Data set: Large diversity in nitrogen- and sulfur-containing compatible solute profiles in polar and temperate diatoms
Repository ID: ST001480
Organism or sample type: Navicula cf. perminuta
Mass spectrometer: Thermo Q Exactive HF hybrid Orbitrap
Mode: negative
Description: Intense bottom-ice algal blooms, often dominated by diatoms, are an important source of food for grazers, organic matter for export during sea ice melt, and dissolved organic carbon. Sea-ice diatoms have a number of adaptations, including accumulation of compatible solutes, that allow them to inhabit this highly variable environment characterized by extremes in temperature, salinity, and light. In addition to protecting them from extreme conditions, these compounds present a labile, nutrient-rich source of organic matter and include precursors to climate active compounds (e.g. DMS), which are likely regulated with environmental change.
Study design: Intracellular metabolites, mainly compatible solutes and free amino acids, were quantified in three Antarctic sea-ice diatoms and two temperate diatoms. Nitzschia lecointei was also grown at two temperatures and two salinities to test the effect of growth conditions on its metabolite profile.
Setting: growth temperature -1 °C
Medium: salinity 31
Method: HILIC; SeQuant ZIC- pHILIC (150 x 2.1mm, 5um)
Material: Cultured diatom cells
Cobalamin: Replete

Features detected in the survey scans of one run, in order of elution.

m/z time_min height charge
61.115 21.31 5.6e5 -
222.915 21.31 1.6e5 -
60.957 21.33 2.2e5 -
115.075 21.33 1.3e5 -
203.094 21.33 1.2e5 -
61.017 21.34 4.8e5 -
143.107 21.34 1.3e5 -
283.637 21.34 8.0e4 -
80.964 21.36 7.3e5 -
61.016 21.36 5.5e5 -
227.430 21.36 2.2e5 -
61.010 21.36 1.8e5 -
89.023 21.36 1.6e5 -
193.072 21.39 1.8e5 -
135.067 21.39 1.0e5 -
157.051 21.41 5.4e5 -
75.993 21.41 2.7e5 -
92.032 21.41 1.2e5 -
61.027 21.42 2.9e5 -
188.954 21.42 2.5e5 -
133.984 21.42 1.8e5 -
210.078 21.45 1.8e5 -
165.019 21.45 1.3e5 -
272.925 21.45 1.1e5 -
118.040 21.47 6.6e5 -
189.078 21.47 4.6e5 -
214.080 21.47 2.7e5 -
190.974 21.47 2.0e5 -
134.071 21.47 1.5e5 -
232.924 21.47 1.0e5 -
148.952 21.47 9.1e4 -
246.930 21.50 2.2e5 -
136.939 21.50 1.3e5 -
94.040 21.56 1.5e5 -
108.008 21.58 1.2e5 -
180.077 21.58 1.0e5 -
